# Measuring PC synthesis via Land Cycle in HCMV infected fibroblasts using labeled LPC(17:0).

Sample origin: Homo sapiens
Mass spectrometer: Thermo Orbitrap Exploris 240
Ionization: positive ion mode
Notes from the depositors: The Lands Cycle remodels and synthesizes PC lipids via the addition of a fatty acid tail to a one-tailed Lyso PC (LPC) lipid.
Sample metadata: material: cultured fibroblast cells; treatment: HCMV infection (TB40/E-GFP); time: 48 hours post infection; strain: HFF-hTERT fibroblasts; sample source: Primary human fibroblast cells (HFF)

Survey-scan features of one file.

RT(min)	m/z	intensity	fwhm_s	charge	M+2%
20.45	284.1412	2.4e4	15	-	-
20.46	420.2467	3.4e4	115	-	-
20.46	918.8483	2.6e4	4	-	-
20.46	395.1827	2.6e4	7	-	-
20.47	968.8631	3.0e4	27	-	-
20.48	600.4676	2.4e4	9	-	-
20.49	641.5470	3.6e4	25	-	-
20.49	705.5188	2.8e4	20	-	-
20.49	979.8519	2.5e4	6	-	-
20.50	383.1733	2.5e4	3	-	-
20.51	574.4105	2.9e4	18	-	-
20.51	681.4837	2.9e4	3	-	-
20.51	557.4523	2.6e4	5	-	-
20.51	540.4470	2.4e4	14	-	-
20.52	774.2725	3.0e4	5	-	-
20.53	507.3512	3.7e4	10	-	-
20.53	602.5261	3.2e4	23	-	-
20.53	349.2590	2.6e4	9	-	-
20.53	508.3688	2.4e4	11	-	-
20.54	446.2901	5.6e4	10	-	-
20.54	596.3582	5.1e4	9	-	-
20.54	613.5151	4.9e4	11	-	-
20.54	449.1546	4.9e4	115	-	-
20.54	763.7290	4.3e4	69	-	-
20.54	465.3767	4.1e4	19	-	-
20.54	908.7759	3.7e4	30	-	-
20.54	378.1994	2.9e4	11	-	-
20.54	635.4647	2.7e4	6	-	-
20.54	382.3010	2.6e4	4	-	-
20.54	508.1921	2.6e4	18	-	-
20.54	879.8206	2.5e4	3	-	-
20.54	748.5415	2.5e4	5	-	-
20.55	330.3367	4.0e4	54	-	-
20.55	541.4471	3.8e4	37	-	-
20.55	627.2346	3.7e4	52	-	-
20.55	614.1801	3.2e4	21	-	-
20.55	459.1334	3.1e4	16	-	-
20.55	352.3057	3.1e4	25	-	-
20.55	507.4236	3.0e4	15	-	-
20.55	989.9288	2.9e4	14	-	-
20.55	447.9038	2.6e4	9	-	-
20.55	647.4584	2.5e4	6	-	-
20.55	362.9264	2.4e4	12	-	-
20.55	518.3472	2.4e4	12	-	-
20.56	752.4008	3.4e4	11	-	-
20.56	299.1639	2.8e4	9	-	-
20.56	557.2123	2.6e4	14	-	-
20.56	838.7858	2.5e4	6	-	-
20.58	450.2854	3.0e4	30	-	-
20.59	721.4142	2.4e4	13	-	-
20.60	658.5887	3.3e4	11	-	-
20.60	445.1196	2.4e4	9	-	-
20.63	495.2717	4.1e4	118	-	-
20.63	480.3954	3.7e4	84	-	-
20.63	305.2686	3.1e4	44	-	-
20.63	437.3240	2.9e4	16	-	-
20.63	371.3067	2.7e4	16	-	-
20.63	505.3273	2.7e4	7	-	-
20.63	433.3312	2.7e4	4	-	-
20.63	658.5100	2.6e4	13	-	-
20.63	502.3168	2.4e4	11	-	-
20.64	499.4034	4.4e4	55	-	-
20.64	276.1957	3.6e4	37	-	-
20.64	744.4473	2.9e4	18	-	-
20.64	544.4569	2.9e4	52	-	-
20.64	918.8480	2.8e4	6	-	-
20.64	799.4030	2.6e4	13	-	-
20.64	773.2746	2.6e4	11	-	-
20.64	530.4220	2.5e4	4	-	-
20.65	329.0895	2.5e4	5	-	-
20.66	313.2738	3.3e4	23	-	-
20.67	325.1410	2.4e4	4	-	-
20.69	767.4134	4.3e4	58	-	-
20.69	906.8462	3.2e4	52	-	-
20.70	341.1748	3.1e4	25	-	-
20.70	489.3034	2.8e4	4	-	-
20.70	540.4468	2.6e4	4	-	-
20.70	379.3053	2.5e4	9	-	-
20.71	660.5927	2.7e4	6	-	-
20.71	972.8943	2.5e4	21	-	-
20.71	763.2187	2.4e4	12	-	-
20.72	762.5576	2.7e4	13	-	-
20.72	686.6202	2.6e4	7	-	-
20.72	420.2654	2.5e4	4	-	-
20.73	704.5885	2.6e4	8	-	-
20.74	627.2350	3.1e4	13	-	-
20.74	507.3511	2.9e4	9	-	-
20.74	954.8485	2.5e4	18	-	-
20.75	685.4354	2.4e4	11	-	-
20.76	621.4971	2.5e4	6	-	-
20.77	396.2287	5.8e4	37	-	-
20.77	489.3404	2.8e4	31	-	-
20.78	284.1411	2.6e4	13	-	-
20.79	773.3664	4.0e4	74	-	-
20.79	459.1909	3.1e4	13	-	-
20.79	870.7546	2.6e4	21	-	-
20.80	705.5187	3.1e4	14	-	-
20.80	671.1277	2.8e4	35	-	-
20.80	836.2380	2.8e4	25	-	-
20.82	979.8519	3.1e4	14	-	-
20.82	666.3119	3.1e4	32	-	-
20.82	963.9132	2.9e4	12	-	-
20.82	659.4135	2.4e4	5	-	-
20.84	570.3696	4.4e4	28	-	-
20.84	551.3714	3.0e4	27	-	-
20.84	989.9286	2.6e4	12	-	-
20.85	946.8784	4.1e4	63	1	-
20.85	474.2848	3.9e4	58	-	-
20.85	474.3215	3.6e4	47	-	-
20.85	541.4469	3.2e4	23	-	-
20.85	635.4646	3.1e4	31	-	-
20.85	430.0891	2.7e4	10	-	-
20.86	360.3237	4.1e4	115	-	-
20.86	435.2140	3.5e4	9	-	-
20.86	395.1828	3.1e4	13	-	-
20.86	496.4207	2.7e4	7	-	-
20.86	645.5762	2.6e4	6	-	-
20.86	283.2631	2.4e4	9	-	-
20.87	906.7608	4.7e4	37	-	-
20.87	321.2636	3.5e4	23	-	-
20.87	838.7855	2.9e4	7	-	-
20.87	464.3004	2.7e4	9	-	-
20.87	614.4846	2.7e4	14	-	-
20.87	420.2653	2.6e4	9	-	-
20.87	329.0896	2.5e4	8	-	-
20.87	719.5350	2.4e4	8	-	-
20.89	428.2795	4.3e4	28	-	-
20.89	492.3323	3.8e4	27	-	-
20.89	486.2756	2.9e4	26	-	-
20.89	455.3771	2.6e4	13	-	-
20.89	379.3053	2.5e4	10	-	-
20.90	349.2589	2.7e4	4	-	-
20.91	978.8492	4.3e4	9	-	-
20.91	503.1075	3.6e4	155	-	-
20.91	556.4419	3.2e4	5	-	-
20.91	768.4144	2.9e4	27	-	-
20.91	596.3949	2.8e4	6	-	-
20.91	602.5256	2.4e4	6	-	-
20.92	475.0744	2.7e4	50	-	-
20.92	540.4473	2.7e4	9	-	-
20.94	895.7577	2.9e4	16	-	-
20.95	450.2852	3.2e4	36	-	-
20.96	441.1888	5.8e4	42	-	-
20.96	482.4051	4.3e4	41	-	-
20.96	419.1409	3.4e4	8	-	-
20.97	757.3567	4.0e4	81	-	-
20.97	786.4943	3.0e4	14	-	-
20.97	279.2488	2.9e4	11	-	-
20.97	767.4137	2.8e4	19	-	-
20.97	647.2984	2.6e4	8	-	-
20.97	445.1199	2.4e4	7	-	-
20.99	378.2182	3.8e4	59	-	-
20.99	525.1236	2.8e4	6	-	-
21.00	258.2701	5.2e4	36	-	-
21.00	463.2802	4.2e4	41	-	-
21.00	352.3058	3.5e4	45	-	-
21.00	544.4570	3.4e4	36	-	-
21.00	517.3352	3.2e4	5	-	-
21.00	447.9038	3.1e4	9	-	-
21.00	726.4363	3.0e4	21	-	-
21.00	441.3617	2.9e4	16	-	-
21.00	534.3424	2.9e4	5	-	-
21.00	596.3950	2.7e4	4	-	-
21.00	574.4104	2.7e4	16	-	-
21.00	256.0461	2.7e4	43	-	-
21.00	383.1733	2.5e4	9	-	-
21.01	480.3227	3.6e4	59	-	-
21.01	849.7736	3.2e4	56	-	-
21.01	243.9417	2.8e4	4	-	-
21.01	918.8476	2.5e4	5	-	-
21.01	548.0714	2.4e4	11	-	-
21.01	647.4586	2.4e4	15	-	-
21.02	438.2754	4.1e4	88	-	-
21.02	550.2174	3.7e4	93	-	-
21.02	459.1334	3.3e4	40	-	-
21.02	236.1726	3.2e4	10	-	-
21.02	594.2621	2.9e4	30	-	-
21.02	748.5416	2.9e4	30	-	-
21.02	744.4471	2.6e4	4	-	-
21.02	450.2122	2.6e4	13	-	-
21.02	627.2347	2.5e4	9	-	-
21.04	741.6801	3.6e4	80	-	-
21.04	284.1412	3.6e4	9	-	-
21.04	489.3403	3.2e4	15	-	-
21.04	908.7767	3.1e4	25	-	-
21.04	489.3035	3.0e4	15	-	-
21.04	665.4604	2.5e4	3	-	-
21.05	600.4676	2.6e4	13	-	-
21.06	532.2752	4.9e4	9	-	-
21.06	954.8483	3.0e4	14	-	-
21.06	681.4841	2.9e4	28	-	-
21.06	533.3667	2.4e4	8	-	-
21.07	507.3146	2.6e4	13	-	-
21.08	647.2978	3.7e4	6	-	-
21.08	942.8481	3.3e4	35	-	-
21.08	763.2184	2.9e4	10	-	-
21.08	321.2636	2.8e4	8	-	-
21.08	276.1957	2.7e4	5	-	-
21.09	902.7296	3.9e4	176	-	-
21.09	614.4840	3.5e4	20	-	-
21.09	685.4358	3.3e4	64	-	-
21.09	485.1587	3.2e4	10	-	-
21.09	505.3271	2.9e4	8	-	-
21.09	508.3687	2.4e4	11	-	-
21.09	673.6079	2.4e4	20	-	-
21.10	517.3350	3.7e4	6	-	-
21.10	904.7452	3.6e4	36	-	-
21.10	438.3788	3.6e4	57	-	-
21.10	493.2578	3.4e4	79	-	-
21.10	468.3896	3.2e4	16	-	-
21.10	507.3512	2.9e4	32	-	-
21.10	969.8673	2.6e4	9	-	-
21.10	752.4010	2.5e4	13	-	-
21.11	349.2949	6.0e4	48	-	-
21.11	396.3472	5.4e4	16	-	-
21.11	908.2588	3.5e4	14	-	-
21.11	645.5761	3.3e4	9	-	-
21.11	341.3051	3.1e4	6	-	-
21.11	514.3526	2.9e4	61	-	-
21.11	772.2739	2.8e4	3	-	-
21.11	617.5450	2.6e4	8	-	-
21.11	508.3057	2.5e4	10	-	-
21.11	498.9010	2.4e4	11	-	-
21.11	540.4467	2.4e4	6	-	-
21.12	509.2121	4.5e4	69	-	-
21.12	658.5890	3.7e4	23	-	-
21.12	366.3214	3.4e4	127	-	-
21.12	317.1723	3.1e4	36	-	-
21.12	461.2897	2.8e4	13	-	-
21.12	534.3423	2.4e4	6	-	-
21.13	663.6116	3.7e4	18	-	-
21.13	603.4507	3.0e4	7	-	-
21.15	989.9289	3.3e4	10	-	-
21.15	525.1235	2.4e4	5	-	-
21.16	279.2487	2.9e4	11	-	-
21.16	600.4677	2.5e4	5	-	-
21.16	488.8725	2.4e4	17	-	-
21.17	593.4661	4.5e4	101	-	-
21.17	602.5260	2.9e4	16	-	-
21.17	878.7299	2.8e4	21	-	-
21.17	383.1737	2.5e4	10	-	-
21.18	291.2530	2.8e4	8	-	-
21.18	621.4971	2.7e4	18	-	-
21.18	555.3511	2.6e4	42	-	-
21.18	439.1259	2.5e4	6	-	-
21.19	573.4401	5.3e4	76	-	-
21.19	671.1276	3.4e4	38	-	-
21.19	217.1070	3.0e4	16	-	-
21.19	882.7604	2.7e4	21	-	-
21.19	568.2492	2.4e4	10	-	-
21.19	966.8485	2.4e4	14	-	-
21.20	726.4368	3.8e4	9	-	-
21.20	450.2126	3.7e4	6	-	-
21.20	963.9132	3.2e4	13	-	-
21.20	240.2323	2.6e4	4	-	-
21.21	879.8196	3.3e4	67	-	-
21.21	518.2230	3.0e4	7	-	-
21.21	744.4470	3.0e4	8	-	-
21.21	979.8521	2.9e4	21	-	-
21.21	256.0461	2.8e4	16	-	-
21.21	945.8674	2.7e4	11	-	-
21.21	316.3211	2.4e4	9	-	-
21.21	574.4102	2.4e4	4	-	-
21.22	511.2802	3.0e4	41	-	-
21.22	243.9417	2.7e4	38	-	-
21.22	395.1825	2.6e4	21	-	-
21.22	575.3198	2.4e4	7	-	-
21.22	461.2895	2.4e4	4	-	-
21.23	341.1747	3.2e4	51	-	-
21.23	773.2743	2.6e4	14	-	-
21.23	379.3055	2.4e4	12	-	-
21.25	551.3712	2.9e4	14	-	-
21.25	838.7856	2.5e4	20	-	-
21.25	359.0284	2.4e4	8	-	-
21.26	658.5887	3.5e4	3	-	-
21.26	596.3947	3.3e4	5	-	-
21.26	635.4649	2.7e4	4	-	-
21.26	784.7301	2.6e4	10	-	-
21.26	305.2687	2.4e4	7	-	-
21.26	722.5277	2.4e4	10	-	-
21.27	459.1909	2.5e4	8	-	-
21.28	849.7736	3.7e4	8	-	-
21.28	627.2346	3.1e4	44	-	-
21.28	767.4133	2.9e4	14	-	-
21.28	299.1635	2.9e4	25	-	-
21.29	514.3525	3.4e4	29	-	-
21.29	836.2387	2.9e4	23	-	-
21.30	378.2182	3.2e4	43	-	-
21.30	498.9010	3.0e4	15	-	-
21.30	505.3272	2.5e4	13	-	-
21.30	325.1410	2.5e4	11	-	-
21.30	580.4054	2.4e4	8	-	-
21.31	295.1904	4.7e4	35	-	-
21.31	907.2605	3.8e4	71	-	-
21.31	321.2637	3.0e4	11	-	-
21.31	895.7588	2.5e4	11	-	-
21.32	851.7894	3.2e4	30	-	-
21.33	341.3050	3.1e4	21	-	-
21.33	420.2652	2.8e4	20	-	-
21.34	534.3425	2.4e4	5	-	-
21.35	489.4152	4.5e4	15	-	-
21.35	772.2741	3.7e4	47	-	-
21.36	280.1625	4.4e4	47	-	-
21.36	681.4839	3.2e4	20	-	-
21.36	635.4650	2.7e4	4	-	-
21.36	577.1994	2.5e4	6	-	-
21.37	489.3030	3.2e4	6	-	-
21.37	954.8475	2.9e4	3	-	-
21.37	362.9264	2.6e4	12	-	-
21.38	559.4244	3.1e4	6	-	-
21.38	963.9134	3.0e4	9	-	-
21.39	360.2077	3.2e4	30	-	-
21.42	441.3616	2.7e4	20	-	-
21.43	804.5048	3.8e4	101	-	-
21.43	225.0429	3.8e4	59	-	-
21.43	540.4470	2.9e4	9	-	-
21.43	942.8477	2.6e4	5	-	-
21.43	284.1411	2.4e4	15	-	-
21.43	310.3103	2.4e4	11	-	-
21.44	643.3465	2.5e4	7	-	-
21.47	557.2121	2.4e4	12	-	-
21.47	491.2015	2.4e4	13	-	-
21.48	576.4176	3.6e4	32	-	-
21.48	435.2142	3.0e4	9	-	-
21.48	784.7304	2.6e4	6	-	-
21.48	508.1919	2.5e4	12	-	-
21.48	502.3164	2.4e4	4	-	-
21.48	492.3323	2.4e4	13	-	-
21.49	661.4927	4.5e4	18	-	-
21.49	701.2541	3.7e4	37	-	-
21.49	773.2748	3.0e4	6	-	-
21.50	575.3200	2.8e4	4	-	-
21.51	464.3006	3.7e4	47	-	-
21.51	281.0511	2.5e4	19	-	-
21.52	521.7725	2.6e4	8	-	-
21.53	635.4646	3.8e4	15	-	-
21.53	359.0286	2.8e4	10	-	-
21.53	767.4133	2.8e4	5	-	-
21.53	507.3510	2.8e4	18	-	-
21.53	686.6201	2.6e4	8	-	-
21.54	647.2983	3.5e4	9	-	-
21.54	495.2718	3.0e4	18	-	-
21.54	600.4676	2.4e4	12	-	-
21.55	565.4346	4.4e4	35	-	-
21.56	513.8426	6.1e4	83	-	-
21.56	242.2479	2.8e4	8	-	-
21.56	379.0139	2.8e4	10	-	-
21.56	450.2124	2.5e4	7	-	-
21.57	720.4107	5.7e4	32	-	-
21.57	905.8347	3.2e4	32	-	-
21.57	786.4946	3.1e4	30	-	-
21.57	594.2620	2.9e4	27	-	-
21.57	882.7610	2.6e4	11	-	-
21.57	593.1111	2.4e4	4	-	-
21.57	744.4471	2.4e4	8	-	-
21.58	933.8675	4.1e4	63	-	-
21.58	536.3370	3.4e4	27	-	-
21.58	663.6116	2.9e4	21	-	-
21.59	330.3367	3.7e4	49	-	-
21.59	474.3214	3.6e4	38	-	-
21.59	509.4563	3.2e4	20	-	-
21.59	849.7735	3.0e4	21	-	-
21.60	935.8832	4.1e4	23	-	-
21.60	978.8489	4.0e4	50	-	-
21.60	721.4140	3.5e4	9	-	-
21.60	475.0745	3.2e4	23	-	-
21.60	486.2756	3.2e4	21	-	-
21.60	505.3272	3.1e4	26	-	-
21.60	459.1335	2.9e4	18	-	-
21.60	614.4844	2.9e4	6	-	-
21.60	726.4368	2.8e4	21	-	-
21.60	940.8312	2.7e4	6	-	-
21.60	954.8479	2.7e4	18	-	-
21.60	970.8788	2.7e4	8	-	-
21.60	276.1958	2.7e4	33	-	-
21.60	614.1806	2.6e4	27	-	-
21.60	541.4466	2.6e4	4	-	-
21.60	555.3511	2.4e4	9	-	-
21.61	459.1909	2.6e4	16	-	-
21.62	989.9289	3.3e4	28	-	-
21.62	256.0460	3.3e4	11	-	-
21.62	540.3317	3.1e4	6	-	-
21.62	836.2380	2.8e4	4	-	-
21.62	280.1624	2.7e4	18	-	-
21.62	895.7587	2.5e4	13	-	-
21.63	485.3877	4.3e4	26	-	-
21.63	942.8480	4.0e4	19	-	-
21.63	395.1826	3.3e4	34	-	-
21.63	658.5890	3.2e4	16	-	-
21.63	705.5189	3.2e4	8	-	-
21.63	880.7447	2.9e4	11	-	-
21.63	838.7858	2.9e4	14	-	-
21.63	279.2487	2.7e4	21	-	-
21.63	918.8483	2.6e4	4	-	-
21.64	548.0716	2.6e4	5	-	-
21.67	436.2332	3.5e4	12	-	-
21.68	450.2852	2.9e4	14	-	-
21.68	532.4478	2.9e4	14	-	-
21.68	217.1071	2.4e4	11	-	-
21.69	763.7287	3.5e4	18	-	-
